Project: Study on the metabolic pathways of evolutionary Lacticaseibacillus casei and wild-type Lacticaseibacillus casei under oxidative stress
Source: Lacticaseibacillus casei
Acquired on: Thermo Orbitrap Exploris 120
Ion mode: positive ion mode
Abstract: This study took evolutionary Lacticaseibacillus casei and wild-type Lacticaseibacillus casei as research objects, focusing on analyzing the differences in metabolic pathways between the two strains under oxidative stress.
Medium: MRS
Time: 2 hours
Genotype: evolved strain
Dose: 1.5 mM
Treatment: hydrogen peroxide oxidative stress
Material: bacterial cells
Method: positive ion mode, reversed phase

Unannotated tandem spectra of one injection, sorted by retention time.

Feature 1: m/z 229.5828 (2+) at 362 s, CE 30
peak 50.1608 2
peak 57.0699 95
peak 58.0732 4
peak 70.0655 2
peak 115.9634 3
peak 123.4887 3
peak 132.4935 8
peak 133.6148 2
peak 141.4986 4
peak 144.0017 39
peak 144.5034 2
peak 148.0869 13
peak 149.0229 5
peak 153.0072 22
peak 153.5094 4
peak 164.5150 36
peak 165.0158 7
peak 176.2777 2
peak 185.0285 6
peak 189.1139 5
peak 196.9743 9
peak 219.9902 100
peak 220.9930 8
peak 221.9851 8
peak 226.9346 5
peak 238.0001 5
peak 253.0365 11
peak 261.0168 27
peak 263.0326 4
peak 276.0528 82
peak 277.0563 10
peak 278.0475 4
peak 294.0636 5
peak 300.3081 3
peak 317.0793 21
peak 318.0808 4

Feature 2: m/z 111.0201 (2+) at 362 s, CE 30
peak 69.9936 6
peak 78.9989 40
peak 79.9966 3
peak 83.9967 12
peak 88.0042 26
peak 89.0020 4
peak 90.5069 100
peak 91.0090 6
peak 91.5046 9
peak 97.9998 3
peak 99.5122 61
peak 100.0141 3
peak 100.5099 5
peak 111.0202 71
peak 115.9639 11
peak 131.5335 7
peak 133.9746 7
peak 138.9801 7

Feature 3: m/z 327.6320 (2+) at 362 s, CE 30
peak 69.0697 10
peak 71.0854 11
peak 73.0283 10
peak 81.0696 13
peak 85.1014 13
peak 89.0596 59
peak 95.0854 20
peak 105.0332 27
peak 109.1009 11
peak 133.0865 43
peak 149.0239 24
peak 176.9844 12
peak 185.9881 22
peak 194.9933 53
peak 206.5015 21
peak 206.9959 14
peak 219.9904 15
peak 227.0147 14
peak 235.0259 100
peak 253.0375 34
peak 257.0107 12
peak 263.0242 15
peak 276.0531 38
peak 281.0307 19
peak 283.1729 10
peak 301.0009 49
peak 319.0120 49
peak 342.0284 24
peak 344.9895 46
peak 357.0633 17
peak 383.0428 50
peak 384.0432 11
peak 401.0511 35
peak 457.1159 67
peak 458.1196 13
peak 513.1801 15

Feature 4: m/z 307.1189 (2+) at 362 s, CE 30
peak 68.7626 11
peak 81.0701 13
peak 92.5133 13
peak 105.0339 17
peak 147.5697 12
peak 159.8183 11
peak 198.9702 38
peak 206.5010 11
peak 221.9856 100
peak 235.0266 17
peak 263.0145 39

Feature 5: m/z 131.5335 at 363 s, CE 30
peak 42.0338 4
peak 69.9935 3
peak 78.9989 12
peak 86.0964 64
peak 88.0042 14
peak 89.0018 2
peak 91.0088 3
peak 100.0140 3
peak 111.0202 100
peak 112.0178 12
peak 115.9640 3

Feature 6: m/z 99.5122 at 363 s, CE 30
peak 55.9020 33
peak 58.0289 82
peak 69.0336 100
peak 72.0443 38
peak 83.0854 73

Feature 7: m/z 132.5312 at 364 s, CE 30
peak 42.0338 3
peak 70.9913 2
peak 79.9966 9
peak 86.0963 100
peak 87.0996 5
peak 88.0042 2
peak 89.0019 13
peak 91.0089 7
peak 92.0057 4
peak 100.0139 5
peak 101.0108 4
peak 111.0201 9
peak 112.0178 64
peak 113.0163 4
peak 117.9595 2

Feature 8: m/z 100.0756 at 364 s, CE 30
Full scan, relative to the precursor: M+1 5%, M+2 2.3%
peak 59.0604 3
peak 100.0756 100

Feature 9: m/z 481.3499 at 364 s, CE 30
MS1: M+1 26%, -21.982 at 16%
peak 89.0594 1
peak 481.3491 100

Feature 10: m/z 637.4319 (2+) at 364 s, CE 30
peak 133.0859 84
peak 134.0889 5
peak 135.1172 6
peak 137.0594 9
peak 142.0435 4
peak 151.0969 4
peak 155.0705 10
peak 175.0956 4
peak 177.1121 20
peak 195.1228 5
peak 199.0965 6
peak 226.9357 8
peak 239.1491 8
peak 243.1223 4
peak 247.2417 4
peak 250.2504 4
peak 262.2525 7
peak 265.2521 7
peak 280.2640 7
peak 283.1743 5
peak 309.2789 100
peak 309.3241 6
peak 310.2820 19
peak 311.2942 8
peak 312.2947 6
peak 314.6730 4
peak 331.1727 4
peak 337.2745 5
peak 339.2884 8
peak 572.5432 4
peak 581.2451 5
peak 601.5132 4
peak 618.5881 4
peak 619.4518 4
peak 619.6025 4
peak 637.4233 16

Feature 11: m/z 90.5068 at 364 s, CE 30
peak 44.0495 100
peak 72.0807 2

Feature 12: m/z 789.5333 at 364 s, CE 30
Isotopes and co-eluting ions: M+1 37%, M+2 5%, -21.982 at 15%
peak 89.0596 1
peak 184.0733 10
peak 185.0771 1
peak 789.5331 100

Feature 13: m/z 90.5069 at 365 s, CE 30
peak 43.4338 26
peak 44.0495 52
peak 45.0528 100
peak 48.4751 27
peak 48.4778 22
peak 58.9560 21
peak 81.2186 20

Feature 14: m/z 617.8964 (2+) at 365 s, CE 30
peak 133.0861 17
peak 135.1166 8
peak 149.1330 8
peak 161.1327 6
peak 163.1484 7
peak 226.1227 7
peak 261.2213 12
peak 266.1542 6
peak 289.2537 7
peak 295.1200 9
peak 308.1283 12
peak 309.2792 25
peak 322.1434 11
peak 334.1438 6
peak 335.2577 10
peak 337.2734 7
peak 339.2907 14
peak 348.2567 17
peak 352.1536 9
peak 437.2363 7
peak 476.3859 7
peak 481.2645 7
peak 492.4194 7
peak 525.4663 12
peak 543.4772 11
peak 585.4185 16
peak 599.5058 27
peak 600.4399 100
peak 602.4510 8
peak 603.4657 7
peak 891.4741 10
peak 909.4895 7
peak 935.5058 8
peak 953.5183 9
peak 1023.6475 8
peak 1067.6837 7

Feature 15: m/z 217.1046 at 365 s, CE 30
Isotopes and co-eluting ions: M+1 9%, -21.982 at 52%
peak 49.8519 1
peak 55.5704 1
peak 138.7288 1
peak 144.2438 1
peak 217.1046 100

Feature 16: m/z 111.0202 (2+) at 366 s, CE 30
peak 69.9936 5
peak 78.9990 41
peak 79.9966 4
peak 83.9967 10
peak 88.0042 28
peak 89.0018 2
peak 90.5069 100
peak 91.0089 5
peak 91.5046 8
peak 97.9998 2
peak 99.5122 57
peak 100.0138 4
peak 100.5099 5
peak 111.0202 66
peak 115.9640 12
peak 131.5334 6
peak 133.9746 6
peak 138.9800 9
peak 156.9908 2

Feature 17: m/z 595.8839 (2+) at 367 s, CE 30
peak 133.0859 52
peak 135.1168 19
peak 173.0782 9
peak 204.1028 23
peak 226.9229 12
peak 261.1306 13
peak 305.1572 14
peak 309.2791 100
peak 310.2827 14
peak 312.3267 12
peak 349.1830 11
peak 393.2097 22
peak 437.2350 26
peak 481.2615 17
peak 521.2572 9
peak 565.2812 11
peak 578.5886 58
peak 609.3076 10
peak 671.3475 12
peak 715.3707 14
peak 759.3966 14
peak 760.4115 9
peak 847.4427 47
peak 848.4618 17
peak 865.4655 27
peak 891.4697 51
peak 892.4920 14
peak 909.4821 47
peak 910.4926 18
peak 935.5895 19
peak 979.6118 42
peak 980.6138 10
peak 997.6298 14
peak 1023.6362 28
peak 1041.6560 10
peak 1173.7369 14

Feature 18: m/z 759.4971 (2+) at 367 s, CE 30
peak 155.0706 7
peak 161.1324 3
peak 173.1324 3
peak 175.0969 3
peak 177.1120 20
peak 178.1144 2
peak 184.0733 56
peak 185.0762 3
peak 195.1231 4
peak 199.0965 3
peak 201.1132 2
peak 221.1390 3
peak 226.9249 3
peak 239.1497 4
peak 239.2366 4
peak 243.1242 3
peak 243.2097 3
peak 257.2486 3
peak 261.2229 3
peak 283.1754 5
peak 287.1505 4
peak 289.2531 3
peak 305.2478 14
peak 306.2520 6
peak 307.2630 52
peak 308.2669 8
peak 309.2788 5
peak 311.2946 5
peak 313.2735 100
peak 314.2774 28
peak 331.1781 3
peak 337.3087 3
peak 339.2896 7
peak 340.2942 3
peak 415.2513 3
peak 759.4957 18

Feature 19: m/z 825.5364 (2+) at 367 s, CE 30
peak 151.0968 4
peak 155.0707 9
peak 161.1337 6
peak 173.1326 3
peak 175.0969 9
peak 177.1120 32
peak 178.1161 3
peak 184.0733 100
peak 185.0770 9
peak 195.1219 5
peak 221.1374 5
peak 226.9254 3
peak 227.2438 3
peak 239.1490 7
peak 243.2106 4
peak 245.2266 4
peak 283.1774 4
peak 287.2372 3
peak 289.2531 4
peak 303.5744 3
peak 305.2476 13
peak 307.2632 69
peak 308.2672 8
peak 309.2782 29
peak 310.2829 12
peak 311.2937 4
peak 327.2000 5
peak 371.2296 4
peak 383.1416 3
peak 429.4553 3
peak 535.1010 3
peak 742.4343 5
peak 944.6654 3
peak 1334.5232 4

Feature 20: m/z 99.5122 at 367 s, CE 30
peak 58.0289 100
peak 58.0649 61
peak 69.0336 92
peak 80.9063 47
peak 83.0849 51

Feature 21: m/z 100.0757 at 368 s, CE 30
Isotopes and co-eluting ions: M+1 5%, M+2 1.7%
peak 59.0604 3
peak 100.0756 100

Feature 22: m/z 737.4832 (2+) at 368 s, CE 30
peak 155.0705 12
peak 157.0856 6
peak 161.1329 5
peak 163.1495 8
peak 167.1434 5
peak 175.0968 8
peak 177.1124 29
peak 189.5620 4
peak 195.1218 5
peak 199.0967 8
peak 226.9210 6
peak 226.9481 8
peak 227.5639 4
peak 239.1492 8
peak 283.1757 7
peak 287.1482 7
peak 305.2485 22
peak 306.2512 9
peak 307.2631 100
peak 308.2673 15
peak 309.2791 26
peak 310.2834 11
peak 311.2944 7
peak 323.2578 4
peak 327.2049 5
peak 337.3129 4
peak 375.1996 4
peak 433.2325 15
peak 457.2336 7
peak 551.3275 12
peak 552.3196 4
peak 566.0546 4
peak 607.3909 5
peak 866.2963 4
peak 878.2786 4
peak 1032.5669 4

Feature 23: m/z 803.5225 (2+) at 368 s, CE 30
peak 153.1274 4
peak 155.0706 13
peak 157.0857 6
peak 163.1471 5
peak 173.1329 5
peak 175.0961 9
peak 177.1120 51
peak 184.0733 56
peak 185.0765 5
peak 199.0949 6
peak 221.1376 7
peak 239.1489 9
peak 243.1218 6
peak 245.2256 7
peak 280.3320 4
peak 283.1749 11
peak 287.1491 6
peak 305.2487 26
peak 307.2631 100
peak 307.3079 4
peak 308.2653 13
peak 309.2784 12
peak 311.2974 5
peak 312.2931 8
peak 327.2007 8
peak 331.1728 6
peak 339.2890 9
peak 341.3041 9
peak 375.1974 7
peak 419.2303 6
peak 459.2719 6
peak 622.6128 9
peak 623.6208 7
peak 639.5424 6
peak 803.5246 50
peak 1324.4031 5

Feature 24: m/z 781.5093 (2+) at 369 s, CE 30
peak 155.0706 16
peak 157.0862 5
peak 175.0966 5
peak 175.1476 6
peak 177.1118 44
peak 184.0722 6
peak 195.1230 8
peak 199.0972 10
peak 201.1639 5
peak 226.9213 5
peak 226.9469 8
peak 239.1493 11
peak 264.2673 8
peak 283.1732 6
peak 289.2538 5
peak 305.2464 22
peak 306.2502 8
peak 307.2212 8
peak 307.2633 100
peak 307.3078 5
peak 308.2670 17
peak 309.2783 40
peak 310.2816 10
peak 311.2949 9
peak 327.2014 6
peak 331.1746 7
peak 337.3098 7
peak 375.2009 8
peak 415.2596 6
peak 495.2652 8
peak 496.2717 6
peak 551.3272 13
peak 552.3298 16
peak 607.3920 9
peak 608.3938 13
peak 642.5063 5

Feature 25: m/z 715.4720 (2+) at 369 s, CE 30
peak 149.1324 8
peak 155.0703 9
peak 159.1175 5
peak 164.4088 4
peak 175.0968 7
peak 177.1124 31
peak 187.1488 4
peak 188.1153 4
peak 195.0026 8
peak 195.1220 11
peak 199.0964 10
peak 221.1368 5
peak 233.1916 4
peak 239.1498 9
peak 263.2377 4
peak 265.2539 8
peak 276.3547 4
peak 282.2794 34
peak 283.1768 5
peak 287.1479 8
peak 305.2471 13
peak 306.2802 100
peak 307.2635 97
peak 308.2663 10
peak 309.2802 8
peak 311.2946 7
peak 313.2733 14
peak 331.1742 7
peak 339.2906 20
peak 340.2926 9
peak 341.3070 7
peak 375.2001 5
peak 433.2313 14
peak 434.2369 9
peak 715.4699 38
peak 1155.9608 4

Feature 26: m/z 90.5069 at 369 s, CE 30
peak 44.0495 100

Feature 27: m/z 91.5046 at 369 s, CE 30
peak 45.0528 100
peak 46.9044 44

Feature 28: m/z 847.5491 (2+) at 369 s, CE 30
peak 155.0708 5
peak 175.0960 3
peak 177.1119 17
peak 184.0733 9
peak 185.1149 4
peak 186.0584 3
peak 239.1490 4
peak 252.2686 4
peak 264.2686 19
peak 265.2512 5
peak 282.2793 52
peak 283.1755 4
peak 283.2833 11
peak 287.1485 3
peak 289.2534 4
peak 300.2896 21
peak 301.2914 4
peak 303.2332 3
peak 305.2460 3
peak 307.2632 43
peak 308.2654 6
peak 309.2780 4
peak 310.3128 9
peak 318.2999 4
peak 327.2001 3
peak 328.3224 4
peak 331.1741 3
peak 384.3838 5
peak 630.6165 6
peak 631.6211 5
peak 648.6288 22
peak 649.6315 17
peak 666.6395 100
peak 667.6436 82
peak 684.6479 4
peak 685.4334 6

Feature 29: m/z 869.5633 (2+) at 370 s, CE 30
peak 151.1489 4
peak 155.0702 16
peak 163.1486 4
peak 173.1324 4
peak 175.0967 9
peak 175.1480 3
peak 177.1120 40
peak 184.0738 5
peak 195.1223 6
peak 199.0967 7
peak 207.1246 5
peak 221.1383 7
peak 239.1490 9
peak 243.1226 6
peak 245.2280 4
peak 263.2375 5
peak 283.1748 10
peak 289.2533 5
peak 305.2477 5
peak 307.2631 100
peak 308.2669 15
peak 309.2788 82
peak 310.2826 8
peak 327.2006 5
peak 331.1741 4
peak 333.2779 5
peak 351.2871 4
peak 371.2270 6
peak 375.2040 5
peak 415.2522 4
peak 419.2299 5
peak 463.2549 3
peak 503.3053 3
peak 507.2818 3
peak 786.9688 4
peak 787.4686 4

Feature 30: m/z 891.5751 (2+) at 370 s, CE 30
peak 151.1488 2
peak 155.0705 8
peak 157.0865 3
peak 163.1490 3
peak 175.0962 8
peak 177.1120 38
peak 178.1161 3
peak 181.0867 2
peak 184.0731 4
peak 195.1220 3
peak 199.0961 4
peak 221.1390 5
peak 230.1400 5
peak 239.1499 6
peak 243.1229 3
peak 283.1751 7
peak 287.1498 3
peak 289.2523 4
peak 305.2493 3
peak 307.2155 2
peak 307.2631 100
peak 307.3091 3
peak 308.2664 18
peak 309.2776 7
peak 327.1972 7
peak 333.2801 3
peak 351.2900 4
peak 371.2303 4
peak 375.2036 3
peak 415.2535 3
peak 419.2263 3
peak 463.2550 3
peak 808.4855 5
peak 808.9916 3
peak 809.9825 2
peak 810.4934 2

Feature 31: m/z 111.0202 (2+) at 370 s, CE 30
peak 69.9937 6
peak 78.9990 42
peak 79.9966 3
peak 83.9967 12
peak 88.0042 27
peak 90.5069 100
peak 91.0089 7
peak 91.5047 9
peak 97.9998 2
peak 99.5122 57
peak 100.0138 2
peak 100.5100 5
peak 111.0202 70
peak 115.9641 12
peak 131.5336 7
peak 133.9746 6
peak 138.9802 7
peak 156.9908 2

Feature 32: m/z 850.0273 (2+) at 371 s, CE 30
peak 177.1125 22
peak 184.0730 19
peak 186.0580 15
peak 261.1305 15
peak 303.2318 22
peak 305.1573 16
peak 307.2634 91
peak 308.2674 19
peak 309.2777 17
peak 349.1812 19
peak 393.2087 23
peak 437.2353 38
peak 481.2610 47
peak 523.3615 11
peak 525.2872 56
peak 569.3134 45
peak 613.3397 26
peak 657.3692 11
peak 873.4648 12
peak 961.5193 13
peak 1199.6653 15
peak 1329.8130 17
peak 1373.8445 23
peak 1374.8387 12
peak 1375.7698 100
peak 1376.7556 52
peak 1417.8721 32
peak 1418.8805 23
peak 1419.7991 26
peak 1420.7981 21
peak 1461.8934 42
peak 1462.8979 18
peak 1505.9191 32
peak 1506.9487 18
peak 1549.9532 26
peak 1550.9467 14

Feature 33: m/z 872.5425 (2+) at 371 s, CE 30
peak 177.1127 11
peak 305.1572 8
peak 307.2631 45
peak 308.2661 8
peak 309.2788 51
peak 349.1846 10
peak 393.2104 10
peak 437.2364 16
peak 481.2617 23
peak 525.2883 25
peak 526.2908 7
peak 567.3869 6
peak 569.3149 22
peak 575.5043 12
peak 613.3408 15
peak 657.3688 6
peak 692.6556 23
peak 872.5419 100
peak 961.5225 6
peak 1374.8297 6
peak 1417.8682 12
peak 1418.8640 9
peak 1419.7933 44
peak 1420.7936 27
peak 1421.7765 10
peak 1461.8864 15
peak 1462.8948 11
peak 1463.8350 13
peak 1464.8184 7
peak 1505.9210 16
peak 1506.9257 11
peak 1549.9662 11
peak 1550.9376 11
peak 1551.9576 5
peak 1593.9723 7
peak 1594.9877 8

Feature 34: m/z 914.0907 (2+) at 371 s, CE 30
peak 151.0964 3
peak 151.1484 4
peak 155.0701 13
peak 157.0860 3
peak 161.1332 3
peak 175.0962 11
peak 177.1121 35
peak 178.1159 2
peak 181.0861 3
peak 195.1222 3
peak 199.0968 5
peak 221.1378 6
peak 226.9365 5
peak 239.1489 7
peak 243.1231 7
peak 263.2357 3
peak 265.1651 3
peak 283.1752 6
peak 287.1486 5
peak 289.2531 7
peak 307.2630 100
peak 307.3091 2
peak 308.2664 18
peak 309.2787 82
peak 310.2825 14
peak 327.2022 6
peak 331.1756 5
peak 333.2794 3
peak 337.3085 5
peak 351.2876 5
peak 371.2302 4
peak 375.2028 3
peak 415.2510 3
peak 419.2310 3
peak 830.4910 8
peak 831.9998 5

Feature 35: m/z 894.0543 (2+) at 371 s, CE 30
peak 177.1114 19
peak 231.1216 15
peak 261.1319 11
peak 303.2319 21
peak 305.1557 14
peak 307.2632 84
peak 308.2671 18
peak 309.2775 12
peak 349.1823 16
peak 393.2104 25
peak 437.2367 35
peak 481.2622 41
peak 525.2896 47
peak 567.3889 11
peak 569.3154 46
peak 613.3409 27
peak 657.3668 11
peak 917.5029 10
peak 961.5236 14
peak 1005.5443 14
peak 1331.7484 14
peak 1375.7745 11
peak 1417.8489 14
peak 1461.8944 23
peak 1462.8895 15
peak 1463.8219 100
peak 1464.8112 51
peak 1505.9224 25
peak 1506.9185 25
peak 1507.8557 28
peak 1508.8312 16
peak 1549.9425 28
peak 1550.9423 21
peak 1593.9720 30
peak 1594.9755 19
peak 1638.0127 22

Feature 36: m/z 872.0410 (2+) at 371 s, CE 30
peak 177.1114 19
peak 261.1307 13
peak 305.1572 18
peak 307.2632 100
peak 308.2658 17
peak 309.2790 81
peak 310.2805 12
peak 349.1852 20
peak 393.2091 23
peak 437.2371 33
peak 481.2613 48
peak 523.3588 12
peak 525.2885 50
peak 569.3165 47
peak 575.5045 18
peak 613.3412 27
peak 657.3694 14
peak 692.6551 36
peak 917.4938 14
peak 1005.5429 14
peak 1331.7493 12
peak 1373.8390 13
peak 1417.8662 27
peak 1418.8798 18
peak 1419.7941 99
peak 1420.7935 48
peak 1461.8944 31
peak 1462.8827 18
peak 1463.8073 29
peak 1464.8324 15
peak 1505.9260 34
peak 1506.9183 19
peak 1549.9475 32
peak 1550.9432 21
peak 1593.9762 22
peak 1594.9807 14

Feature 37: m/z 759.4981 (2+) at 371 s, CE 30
peak 151.0958 3
peak 151.1485 3
peak 155.0703 7
peak 161.1329 5
peak 163.1480 2
peak 175.0964 5
peak 177.1120 19
peak 184.0733 47
peak 185.0768 3
peak 195.1231 4
peak 199.0965 4
peak 221.1390 2
peak 239.1493 5
peak 239.2364 2
peak 243.1229 3
peak 245.2280 2
peak 263.2384 2
peak 283.1758 5
peak 287.1496 3
peak 305.2482 5
peak 307.2631 55
peak 308.2675 6
peak 309.2795 4
peak 311.2545 2
peak 312.2987 2
peak 313.2737 100
peak 314.2766 30
peak 327.2012 5
peak 331.1737 3
peak 339.2903 10
peak 351.2883 3
peak 371.2260 3
peak 375.2020 3
peak 459.2839 2

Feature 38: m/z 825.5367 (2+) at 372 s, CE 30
peak 151.0973 3
peak 151.1483 4
peak 155.0705 14
peak 157.0861 3
peak 161.1326 4
peak 163.1485 4
peak 175.0968 10
peak 177.1122 43
peak 177.1639 3
peak 181.0862 3
peak 184.0733 60
peak 185.0764 7
peak 195.1221 6
peak 199.0963 6
peak 221.1379 6
peak 239.1492 8
peak 243.1227 6
peak 245.2268 4
peak 269.1378 3
peak 283.1750 9
peak 287.1486 7
peak 289.2534 4
peak 303.2323 4
peak 305.2449 4
peak 307.2632 100
peak 308.2660 14
peak 309.2788 50
peak 310.2833 8
peak 327.2023 8
peak 331.1753 4
peak 351.2889 4
peak 371.2267 5
peak 375.2013 5
peak 415.2515 3
peak 419.2272 4
peak 743.4420 3

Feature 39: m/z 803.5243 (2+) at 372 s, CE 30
peak 151.0963 4
peak 155.0700 13
peak 157.0867 4
peak 163.1480 3
peak 165.1643 4
peak 173.0793 3
peak 175.0962 9
peak 177.1120 38
peak 184.0736 31
peak 195.1226 8
peak 199.0967 6
peak 221.1390 7
peak 226.9414 5
peak 239.1492 7
peak 243.1223 6
peak 245.2270 3
peak 263.2369 3
peak 283.1756 8
peak 287.1497 4
peak 289.2538 5
peak 305.2467 5
peak 307.2631 100
peak 308.2669 14
peak 309.2784 7
peak 327.2041 6
peak 331.1749 3
peak 333.2783 4
peak 339.2903 5
peak 371.2281 4
peak 375.2011 5
peak 415.2530 4
peak 419.2271 4
peak 459.2768 3
peak 463.2577 4
peak 622.6172 9
peak 639.5496 4

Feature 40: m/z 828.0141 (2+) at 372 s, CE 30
peak 165.1137 39
peak 166.0985 15
peak 177.1126 15
peak 184.0731 19
peak 261.1309 10
peak 305.1560 15
peak 307.2629 72
peak 308.2657 14
peak 309.2787 100
peak 349.1835 23
peak 393.2103 23
peak 437.2355 29
peak 481.2626 43
peak 523.3567 10
peak 525.2885 43
peak 569.3149 27
peak 613.3411 17
peak 917.4896 10
peak 961.5262 10
peak 1155.6366 10
peak 1243.6793 14
peak 1285.7759 11
peak 1329.8243 17
peak 1330.8329 11
peak 1331.7411 89
peak 1332.7460 45
peak 1373.8417 24
peak 1374.8574 11
peak 1375.7729 30
peak 1376.7629 15
peak 1417.8712 24
peak 1418.8628 16
peak 1461.8953 25
peak 1462.8721 17
peak 1505.9175 21
peak 1506.9207 14
